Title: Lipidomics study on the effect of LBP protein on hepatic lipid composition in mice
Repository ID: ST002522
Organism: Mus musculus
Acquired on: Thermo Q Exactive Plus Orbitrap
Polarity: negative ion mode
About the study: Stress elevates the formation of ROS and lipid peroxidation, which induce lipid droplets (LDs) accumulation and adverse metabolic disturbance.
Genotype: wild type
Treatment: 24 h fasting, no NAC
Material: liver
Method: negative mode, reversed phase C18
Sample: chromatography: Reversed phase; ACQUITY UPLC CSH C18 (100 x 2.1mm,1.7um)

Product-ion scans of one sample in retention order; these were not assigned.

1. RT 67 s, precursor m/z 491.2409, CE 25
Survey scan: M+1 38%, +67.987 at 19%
Mass|Relative
491.2421|648
461.2410|69
445.2344|44
425.2951|21
407.2800|999
346.2116|19
317.6735|18
312.1607|19
292.1660|29
283.1544|39
246.1970|17
242.1509|27
168.0557|18
124.0066|23

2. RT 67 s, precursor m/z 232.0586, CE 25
Mass|Relative
187.9409|143
186.9331|47
175.9409|77
172.0392|167
164.0708|999
164.0372|56
148.0429|177
147.0440|74
146.0812|49
144.9224|75
143.9508|46
116.9274|43
115.9195|106
99.9246|79

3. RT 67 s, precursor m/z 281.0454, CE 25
Mass|Relative
281.0451|999
253.0506|57
251.0967|55
217.1084|70
193.1214|18
151.0254|41
128.9584|28
124.0060|45
112.9846|310

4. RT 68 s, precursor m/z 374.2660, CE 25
Mass|Relative
332.1641|408
326.1763|193
300.1378|135
298.1599|196
256.1475|131
231.0317|140
201.1224|146
189.0699|999
172.0425|126
169.0977|557
147.0587|116
141.0656|329
99.0553|148
84.0077|112

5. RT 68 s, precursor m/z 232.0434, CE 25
Mass|Relative
232.0428|999
226.8276|48
187.9413|139
175.9405|70
172.0398|163
164.0709|831
164.0375|62
148.0432|149
147.0440|79
146.0812|46
144.9222|61
143.9511|56
115.9194|103
99.9244|95

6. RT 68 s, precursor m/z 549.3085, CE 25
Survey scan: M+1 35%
Mass|Relative
503.3051|999
493.1880|143
230.0395|248
139.8208|127
138.8205|156
128.9593|141

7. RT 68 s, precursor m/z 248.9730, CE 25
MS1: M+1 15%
Mass|Relative
248.9729|999
181.0689|9
135.0304|8
112.9846|66

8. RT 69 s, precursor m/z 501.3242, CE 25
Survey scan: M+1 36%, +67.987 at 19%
Mass|Relative
501.3214|999
433.2712|9
301.2259|19
226.9001|17
112.9844|48
112.0759|8
110.9414|10
99.9566|9
92.0126|9

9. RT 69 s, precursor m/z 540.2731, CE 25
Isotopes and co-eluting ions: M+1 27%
Mass|Relative
540.2657|831
343.2278|999
325.2166|198
301.2102|159
299.2380|139
281.2281|357
214.0477|176
196.0369|178
135.0809|95

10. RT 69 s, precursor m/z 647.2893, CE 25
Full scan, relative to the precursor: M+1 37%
Mass|Relative
302.8276|362
301.2117|721
227.2400|999
191.9924|365
110.9438|381
101.9911|341

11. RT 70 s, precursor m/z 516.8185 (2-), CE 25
Mass|Relative
737.2624|183
421.5586|161
320.2326|172
319.2287|270
264.9341|282
180.9725|265
168.1164|167
115.6322|140
112.9844|999
109.6072|152
94.3488|153
94.0761|165
82.3443|142
78.6690|174

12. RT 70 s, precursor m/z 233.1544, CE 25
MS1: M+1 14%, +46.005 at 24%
Mass|Relative
233.1543|999
188.9408|22
165.0745|61
159.0652|97
147.0671|147
100.9247|25
97.0646|52

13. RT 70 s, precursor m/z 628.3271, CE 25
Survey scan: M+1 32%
Mass|Relative
605.3337|234
568.3059|999
343.2267|571
301.2348|333
281.2281|326
229.7516|303
168.0625|220
90.8784|228

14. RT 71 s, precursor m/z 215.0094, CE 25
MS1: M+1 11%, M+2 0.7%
Mass|Relative
215.1277|11
215.0584|8
215.0481|6
215.0092|999
214.9705|5
214.9609|6

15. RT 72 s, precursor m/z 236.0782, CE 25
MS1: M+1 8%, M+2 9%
Mass|Relative
236.0782|999
227.0567|38
218.0943|16
217.9547|33
204.1049|21
192.1156|23
188.1108|157
164.0707|94
146.9380|19
132.0479|260
124.0062|31
116.0530|17
103.9191|37
79.9384|320

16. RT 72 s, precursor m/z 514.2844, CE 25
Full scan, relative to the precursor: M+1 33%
Mass|Relative
514.2847|999
333.7323|14
238.0303|12
230.8355|13
194.9241|13
116.9276|20
115.9196|54
113.8814|13
110.9426|14

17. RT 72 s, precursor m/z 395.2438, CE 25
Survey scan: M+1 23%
Mass|Relative
395.2488|999
311.2220|200
277.1788|105
181.0665|69
177.0755|137
174.9550|143
165.9780|82
113.0107|69

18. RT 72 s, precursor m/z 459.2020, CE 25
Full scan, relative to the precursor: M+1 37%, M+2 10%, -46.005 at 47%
Mass|Relative
416.6513|794
301.2112|999
241.2526|901
148.9706|816
128.9769|842

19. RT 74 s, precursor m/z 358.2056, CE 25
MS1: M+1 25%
Mass|Relative
358.2062|999
176.9218|25
168.0442|27
159.9761|29
158.9739|40
115.9193|53
78.9341|24

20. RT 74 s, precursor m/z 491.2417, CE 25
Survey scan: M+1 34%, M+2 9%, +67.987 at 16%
Mass|Relative
491.2413|525
445.2352|36
407.2803|999
406.0480|32
301.2216|91
227.1603|70
115.9194|56

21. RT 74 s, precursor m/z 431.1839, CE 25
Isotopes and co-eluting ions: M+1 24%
Mass|Relative
355.1654|999
301.2180|920
135.0300|565
128.9904|578
89.0889|467

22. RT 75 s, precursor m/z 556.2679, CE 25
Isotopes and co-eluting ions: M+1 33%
Mass|Relative
301.2368|999
271.2277|678
193.8594|439
192.8788|485

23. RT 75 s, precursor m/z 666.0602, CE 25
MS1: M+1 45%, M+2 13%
Mass|Relative
666.0604|999
636.0572|6
609.9963|6
533.1321|6
515.9824|6
377.7764|6
350.9037|5
301.2216|11
168.0637|7

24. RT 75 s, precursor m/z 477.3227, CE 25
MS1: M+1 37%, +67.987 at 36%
Mass|Relative
110.5969|838
93.9959|895
90.8533|999

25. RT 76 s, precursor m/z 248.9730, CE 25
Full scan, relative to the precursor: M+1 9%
Mass|Relative
248.9729|999
226.8866|9
112.9846|19

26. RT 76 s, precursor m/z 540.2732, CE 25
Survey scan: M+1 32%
Mass|Relative
540.2681|908
343.2291|999
325.2160|159
301.2148|325
299.2329|157
281.2268|444
214.0492|328
211.7627|154
196.0374|241
189.1643|244
121.1017|152
109.8912|122

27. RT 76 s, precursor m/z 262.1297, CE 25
Mass|Relative
202.1104|73
171.9465|107
141.9355|101
130.0864|999
101.0234|175
99.9250|261

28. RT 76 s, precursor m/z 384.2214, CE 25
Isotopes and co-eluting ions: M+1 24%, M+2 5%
Mass|Relative
384.2213|999
115.9200|6
110.9415|7
99.9244|6
96.0591|6
96.0532|9

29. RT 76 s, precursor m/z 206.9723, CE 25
Mass|Relative
206.9731|569
163.1121|155
163.0756|93
163.0035|86
162.9820|999
121.0284|140
118.9921|107
99.9246|62

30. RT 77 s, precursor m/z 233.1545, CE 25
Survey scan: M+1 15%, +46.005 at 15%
Mass|Relative
233.1543|999
188.9426|25
159.0655|92
147.0666|41
115.9201|23
100.9248|29
97.0649|29

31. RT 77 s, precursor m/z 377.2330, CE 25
Mass|Relative
377.2367|578
329.8143|390
308.1273|999
293.1749|547
236.1057|754
193.1468|355
168.0596|374

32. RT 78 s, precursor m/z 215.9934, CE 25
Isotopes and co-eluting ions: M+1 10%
Mass|Relative
215.9929|999
148.0429|21
144.0082|14

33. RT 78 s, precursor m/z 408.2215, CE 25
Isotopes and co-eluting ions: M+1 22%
Mass|Relative
408.2206|999
313.9196|11
301.2419|8
301.2084|10
277.0010|9
226.9408|15
226.9152|15
102.0532|12

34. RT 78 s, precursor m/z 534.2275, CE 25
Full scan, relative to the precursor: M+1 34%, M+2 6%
Mass|Relative
488.3081|915
474.2622|522
426.3107|305
350.0544|167
329.2945|182
249.1853|884
192.9864|158
158.9749|801
127.9593|145
115.9195|999
112.9844|239
98.0943|154
79.0370|170

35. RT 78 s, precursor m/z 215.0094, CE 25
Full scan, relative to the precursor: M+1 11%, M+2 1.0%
Mass|Relative
215.1276|12
215.0580|8
215.0484|6
215.0093|999
214.9597|6

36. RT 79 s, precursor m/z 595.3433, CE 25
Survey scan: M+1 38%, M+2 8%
Mass|Relative
315.0483|365
301.2329|269
279.2327|518
241.0123|260
226.9255|413
158.9744|869
152.9948|999
126.0072|129
115.9197|878

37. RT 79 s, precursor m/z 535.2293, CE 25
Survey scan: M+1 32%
Mass|Relative
473.8847|248
301.2179|557
226.8133|999
225.1590|263
203.0299|289
158.9750|291

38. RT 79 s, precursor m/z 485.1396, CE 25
Mass|Relative
485.1429|999
432.5198|205
194.9952|189
112.9846|282

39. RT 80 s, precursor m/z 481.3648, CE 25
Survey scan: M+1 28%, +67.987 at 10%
Mass|Relative
435.3582|229
385.9274|182
301.2317|167
253.2178|999
228.9808|207
228.9583|200
203.0416|172
188.0775|187
152.9949|731

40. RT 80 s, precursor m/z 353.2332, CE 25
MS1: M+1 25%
Mass|Relative
231.1956|999
77.9482|660

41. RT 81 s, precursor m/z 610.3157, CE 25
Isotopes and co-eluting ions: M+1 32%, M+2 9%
Mass|Relative
550.2941|999
325.2177|676
301.2174|31
281.2274|911
246.9113|25
242.0799|139
227.1796|112
224.0678|69
189.1636|33
168.0433|38
152.9947|38
137.8347|27
133.1014|27
107.0851|34

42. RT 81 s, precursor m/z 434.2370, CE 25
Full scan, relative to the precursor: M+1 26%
Mass|Relative
434.2367|999
301.2255|7
126.0016|5
124.0065|10
79.9560|7

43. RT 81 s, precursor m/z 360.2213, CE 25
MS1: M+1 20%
Mass|Relative
360.2212|999
229.8796|11
191.8080|6
90.0588|8
90.0531|11

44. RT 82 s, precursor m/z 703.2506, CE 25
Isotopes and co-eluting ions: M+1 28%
Mass|Relative
619.2902|999
442.0861|56
315.0482|152
303.2331|261
301.2364|66
241.0105|57
152.9948|286
115.9194|75
110.9383|53

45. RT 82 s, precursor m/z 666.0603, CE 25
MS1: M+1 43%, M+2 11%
Mass|Relative
666.0604|999
166.5101|11

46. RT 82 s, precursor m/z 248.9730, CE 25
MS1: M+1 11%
Mass|Relative
248.9729|999
151.0251|8
112.9845|16

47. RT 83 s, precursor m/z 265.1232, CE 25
Mass|Relative
265.1226|999
247.1134|25
112.9849|84
96.9594|55

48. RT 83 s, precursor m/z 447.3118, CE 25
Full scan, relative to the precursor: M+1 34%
Mass|Relative
447.3119|999
365.3947|25
115.9481|20
80.8826|26

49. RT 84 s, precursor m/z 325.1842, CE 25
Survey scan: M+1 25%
Mass|Relative
325.1837|999
323.5734|11
281.2255|13
272.3871|11
163.6384|10
101.7464|11
89.4984|10
81.2943|11

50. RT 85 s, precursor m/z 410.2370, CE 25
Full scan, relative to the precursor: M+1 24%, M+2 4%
Mass|Relative
410.4030|5
410.2369|999
410.1107|6

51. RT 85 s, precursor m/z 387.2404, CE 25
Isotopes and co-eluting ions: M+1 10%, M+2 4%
Mass|Relative
387.2400|999
96.8072|13

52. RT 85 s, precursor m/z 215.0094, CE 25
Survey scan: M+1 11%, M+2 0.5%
Mass|Relative
215.1653|9
215.1283|11
215.0094|999
214.9597|7

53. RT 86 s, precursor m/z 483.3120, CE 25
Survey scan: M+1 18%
Mass|Relative
483.3121|999
383.1523|12
374.3638|11
301.2250|27
226.8694|22
94.8676|10

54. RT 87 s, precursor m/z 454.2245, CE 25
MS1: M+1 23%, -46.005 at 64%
Mass|Relative
408.2834|62
386.2371|999
301.2243|48
274.3385|20
110.8540|19
109.9520|16

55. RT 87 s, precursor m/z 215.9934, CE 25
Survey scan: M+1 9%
Mass|Relative
215.9934|999
148.0436|17
144.0077|20

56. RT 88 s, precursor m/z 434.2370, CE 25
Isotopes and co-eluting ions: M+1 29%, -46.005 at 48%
Mass|Relative
434.2372|999
301.2178|12
227.0057|11
144.9604|5
124.0061|13
79.9562|6

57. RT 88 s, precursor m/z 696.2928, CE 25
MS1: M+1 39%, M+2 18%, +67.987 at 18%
Mass|Relative
552.3102|647
552.2155|45
393.9040|27
327.2333|554
283.2434|188
242.0788|41
138.0856|24
129.0188|42
128.9586|999
110.9463|26

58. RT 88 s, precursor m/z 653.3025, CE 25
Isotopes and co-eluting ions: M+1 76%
Mass|Relative
653.3025|999
542.4163|14
447.1339|30
392.9788|16
301.2362|18
285.1264|40
261.1634|14
228.1379|20
216.9932|15
168.0629|18
109.1419|15
78.9575|40

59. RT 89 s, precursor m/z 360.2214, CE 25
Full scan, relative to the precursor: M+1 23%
Mass|Relative
360.2214|999
301.2098|6
227.0691|12
90.0587|6
90.0532|10
81.0135|5

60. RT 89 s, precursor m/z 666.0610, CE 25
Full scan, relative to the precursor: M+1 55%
Mass|Relative
666.0607|999
587.0994|11
454.9496|11
429.2903|12
325.7268|12
301.2200|58
99.0073|15
